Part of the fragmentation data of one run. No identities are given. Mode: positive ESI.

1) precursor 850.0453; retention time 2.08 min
809.056 ... 123
809.013 ... 180
808.045 ... 999
807.869 ... 155
807.813 ... 88
733.163 ... 87
696.021 ... 137
676.048 ... 162
607.199 ... 81
564.015 ... 120
379.130 ... 84
360.966 ... 87
348.170 ... 112
339.953 ... 150
330.007 ... 93
319.948 ... 95
212.075 ... 85
181.060 ... 115

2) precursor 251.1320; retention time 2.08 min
235.058 ... 512
230.089 ... 807
229.092 ... 871
215.059 ... 628
207.077 ... 654
191.025 ... 487
183.002 ... 807
166.025 ... 487
151.126 ... 141
129.105 ... 999
113.071 ... 794

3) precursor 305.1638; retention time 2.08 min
303.255 ... 149
303.090 ... 172
300.125 ... 302
288.158 ... 367
286.105 ... 237
261.083 ... 283
237.013 ... 316
234.130 ... 102
205.103 ... 687
205.060 ... 107
189.035 ... 190
188.077 ... 195
179.070 ... 330
171.013 ... 256
170.983 ... 177
138.066 ... 228
137.062 ... 999
86.107 ... 256

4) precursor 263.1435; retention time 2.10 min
259.112 ... 138
247.142 ... 101
245.155 ... 168
245.116 ... 133
227.128 ... 181
219.132 ... 181
209.110 ... 122
204.954 ... 87
194.997 ... 136
193.073 ... 129
180.080 ... 96
130.052 ... 161
121.080 ... 154
120.077 ... 333
118.082 ... 170
116.069 ... 999
114.067 ... 108
104.050 ... 207

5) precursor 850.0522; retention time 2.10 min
850.058 ... 560
809.014 ... 215
808.007 ... 999
695.284 ... 60
676.005 ... 107
657.990 ... 85
655.979 ... 87
554.186 ... 60
543.970 ... 54
513.168 ... 50
505.173 ... 54
501.163 ... 50
411.948 ... 56
299.930 ... 52
246.927 ... 65
245.947 ... 64
245.012 ... 67
219.064 ... 60

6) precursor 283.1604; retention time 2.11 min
281.133 ... 461
267.105 ... 605
265.177 ... 740
247.216 ... 471
239.236 ... 413
225.221 ... 999
211.199 ... 509
185.160 ... 538
177.089 ... 518
165.086 ... 480
161.059 ... 615
151.116 ... 480
136.073 ... 567
131.087 ... 624
115.114 ... 663
111.116 ... 682
109.099 ... 576
107.071 ... 509

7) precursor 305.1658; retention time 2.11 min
305.164 ... 999
303.134 ... 76
303.073 ... 32
270.176 ... 48
258.175 ... 40
254.076 ... 56
253.134 ... 55
246.129 ... 62
209.074 ... 45
207.082 ... 43
205.128 ... 37
205.102 ... 38
189.132 ... 88
188.064 ... 36
160.105 ... 121
137.068 ... 306
123.089 ... 69
105.074 ... 62

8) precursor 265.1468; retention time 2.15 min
265.148 ... 999
263.134 ... 123
251.140 ... 39
249.111 ... 43
248.143 ... 40
247.235 ... 45
209.112 ... 57
205.035 ... 41
175.132 ... 42
167.085 ... 52
166.084 ... 306
158.074 ... 40
156.069 ... 62
150.060 ... 48
131.045 ... 59
121.095 ... 46
120.077 ... 124
95.079 ... 52

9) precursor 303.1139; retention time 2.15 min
287.120 ... 165
279.084 ... 155
273.109 ... 263
267.109 ... 215
229.088 ... 174
205.095 ... 180
200.123 ... 155
198.062 ... 206
188.065 ... 356
171.102 ... 329
161.050 ... 144
160.099 ... 159
143.074 ... 159
138.044 ... 281
137.048 ... 999
132.099 ... 323
130.025 ... 155
117.076 ... 233

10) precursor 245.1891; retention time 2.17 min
245.188 ... 999
242.036 ... 103
229.133 ... 100
227.166 ... 137
224.172 ... 121
211.113 ... 139
200.127 ... 45
197.075 ... 174
185.045 ... 139
183.147 ... 105
171.106 ... 168
133.112 ... 105
86.110 ... 216

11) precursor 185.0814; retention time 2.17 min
179.973 ... 581
166.092 ... 571
163.112 ... 928
158.116 ... 255
154.056 ... 408
153.051 ... 877
149.131 ... 652
139.111 ... 999
133.906 ... 285
125.032 ... 530

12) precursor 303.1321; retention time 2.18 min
301.054 ... 56
287.130 ... 68
285.119 ... 76
263.905 ... 79
253.073 ... 47
225.097 ... 71
224.055 ... 50
214.095 ... 93
213.088 ... 54
205.088 ... 117
188.067 ... 57
187.077 ... 75
181.056 ... 77
171.105 ... 61
159.084 ... 132
143.116 ... 55
138.057 ... 250
137.057 ... 999

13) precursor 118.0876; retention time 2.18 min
118.084 ... 999
77.019 ... 149

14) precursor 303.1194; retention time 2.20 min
301.149 ... 147
274.140 ... 136
271.042 ... 166
267.166 ... 337
244.144 ... 131
239.106 ... 155
209.095 ... 134
205.101 ... 171
185.126 ... 345
181.063 ... 155
171.111 ... 457
163.040 ... 190
147.016 ... 195
137.058 ... 999
123.076 ... 198
113.052 ... 166
100.073 ... 200
86.096 ... 195

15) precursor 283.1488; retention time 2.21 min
283.147 ... 999
281.199 ... 142
281.132 ... 114
266.113 ... 93
243.223 ... 216
242.911 ... 140
237.219 ... 144
225.210 ... 106
223.201 ... 83
214.119 ... 110
211.056 ... 95
199.095 ... 131
185.076 ... 82
179.175 ... 140
170.039 ... 83
169.112 ... 140
167.143 ... 165
151.106 ... 82

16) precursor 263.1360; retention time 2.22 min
259.126 ... 400
227.120 ... 265
226.144 ... 169
218.039 ... 109
188.070 ... 200
169.081 ... 137
140.099 ... 97
132.010 ... 181
120.074 ... 662
116.069 ... 999
116.045 ... 100
114.996 ... 125

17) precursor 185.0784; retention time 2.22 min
185.080 ... 999
174.046 ... 270
169.071 ... 223
164.968 ... 146
160.936 ... 223
153.037 ... 223
129.059 ... 261
127.085 ... 193
121.058 ... 253
118.956 ... 300
107.033 ... 176
98.948 ... 184

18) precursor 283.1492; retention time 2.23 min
283.147 ... 999
281.192 ... 118
275.123 ... 112
267.130 ... 124
266.242 ... 102
263.245 ... 110
249.147 ... 104
243.231 ... 132
236.104 ... 264
219.217 ... 136
219.196 ... 136
201.178 ... 140
179.105 ... 100
170.061 ... 116
123.113 ... 112
115.076 ... 126
98.969 ... 114
90.059 ... 132

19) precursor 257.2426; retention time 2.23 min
257.244 ... 999
238.225 ... 154
237.219 ... 168
229.205 ... 173
221.152 ... 152
201.158 ... 179
199.086 ... 160
165.088 ... 328
164.147 ... 146
151.145 ... 187
149.125 ... 157
133.059 ... 162
129.049 ... 192
114.137 ... 165
107.087 ... 146
101.058 ... 176
97.062 ... 165
95.089 ... 292

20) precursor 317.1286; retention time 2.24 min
299.114 ... 192
282.104 ... 302
281.101 ... 610
281.058 ... 150
263.094 ... 293
255.113 ... 183
251.102 ... 170
251.082 ... 277
239.097 ... 140
227.092 ... 599
209.086 ... 999
198.091 ... 172
197.077 ... 410
194.057 ... 550
187.108 ... 325
170.051 ... 192
150.065 ... 250
149.063 ... 282

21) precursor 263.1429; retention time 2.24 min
247.113 ... 312
244.077 ... 453
241.120 ... 461
239.058 ... 437
238.953 ... 265
227.176 ... 343
227.105 ... 234
199.156 ... 492
198.034 ... 359
191.100 ... 570
185.082 ... 461
179.174 ... 632
170.068 ... 562
132.025 ... 664
121.091 ... 484
120.084 ... 914
116.076 ... 999
102.057 ... 422

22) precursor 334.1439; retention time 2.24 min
334.149 ... 861
319.287 ... 144
312.148 ... 149
294.067 ... 166
271.110 ... 135
225.107 ... 163
222.070 ... 146
206.113 ... 135
205.101 ... 638
189.076 ... 295
188.071 ... 999
178.934 ... 141
167.076 ... 726
159.095 ... 179
146.069 ... 141
137.077 ... 243
130.076 ... 168
87.042 ... 157

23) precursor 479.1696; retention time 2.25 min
403.142 ... 244
329.151 ... 226
317.159 ... 164
299.127 ... 162
281.106 ... 330
279.126 ... 152
263.095 ... 278
251.109 ... 184
235.085 ... 156
227.099 ... 684
209.085 ... 999
197.095 ... 229
194.068 ... 264
185.089 ... 865
182.072 ... 154
178.076 ... 187
133.044 ... 306
91.044 ... 146

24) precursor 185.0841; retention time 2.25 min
185.082 ... 999
177.971 ... 256
169.044 ... 130
167.053 ... 200
161.973 ... 166
153.055 ... 176
123.078 ... 182
113.962 ... 182
110.035 ... 213
109.056 ... 80

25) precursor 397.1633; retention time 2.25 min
379.154 ... 589
375.224 ... 409
370.125 ... 409
354.050 ... 429
352.178 ... 330
337.153 ... 330
321.134 ... 570
315.036 ... 519
307.163 ... 529
301.109 ... 679
266.118 ... 540
262.162 ... 849
221.076 ... 999
211.096 ... 429
209.076 ... 629
187.052 ... 609
185.076 ... 500
170.062 ... 479

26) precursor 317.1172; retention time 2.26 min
299.119 ... 165
282.113 ... 242
281.100 ... 876
263.094 ... 376
251.095 ... 166
227.091 ... 493
223.087 ... 149
209.081 ... 999
197.084 ... 870
197.053 ... 165
195.065 ... 185
194.052 ... 218
185.081 ... 311
185.039 ... 125
182.024 ... 120
167.074 ... 204
150.065 ... 151
149.063 ... 175

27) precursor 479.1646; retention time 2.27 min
317.104 ... 233
299.132 ... 172
281.116 ... 274
281.088 ... 224
263.106 ... 178
251.095 ... 123
251.071 ... 191
227.089 ... 579
227.055 ... 144
209.083 ... 387
209.048 ... 169
197.070 ... 212
195.068 ... 186
194.051 ... 231
185.073 ... 999
178.066 ... 218
167.063 ... 167
97.025 ... 150

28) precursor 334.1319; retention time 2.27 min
317.177 ... 123
317.098 ... 141
311.187 ... 172
271.113 ... 129
262.049 ... 146
226.112 ... 109
225.126 ... 133
225.097 ... 227
206.107 ... 205
205.101 ... 336
200.107 ... 119
189.077 ... 227
188.071 ... 999
170.067 ... 121
167.070 ... 338
159.098 ... 202
149.066 ... 181
108.093 ... 169

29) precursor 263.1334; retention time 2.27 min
245.227 ... 864
245.157 ... 540
245.117 ... 594
244.087 ... 594
239.091 ... 441
238.106 ... 792
211.985 ... 387
203.094 ... 612
195.221 ... 162
172.113 ... 468
163.049 ... 369
160.057 ... 585
148.052 ... 603
132.006 ... 342
120.078 ... 594
116.068 ... 999
88.000 ... 441

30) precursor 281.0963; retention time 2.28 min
265.262 ... 500
265.233 ... 604
265.142 ... 635
265.032 ... 541
251.097 ... 500
250.061 ... 562
241.209 ... 999
227.054 ... 718
220.075 ... 686
216.008 ... 666
211.114 ... 686
210.120 ... 593
185.090 ... 562
182.982 ... 749
175.077 ... 624
171.126 ... 905
170.074 ... 500
83.020 ... 905

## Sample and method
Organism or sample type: Homo sapiens
Acquired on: maXis
Preparation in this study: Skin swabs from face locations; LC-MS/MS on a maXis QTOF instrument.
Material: facial skin swab
Treatment: no cleanser (washout, water only)
Time: end of washout, week 4
Project: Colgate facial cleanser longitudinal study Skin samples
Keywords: Facial cleanser, skin, temporal
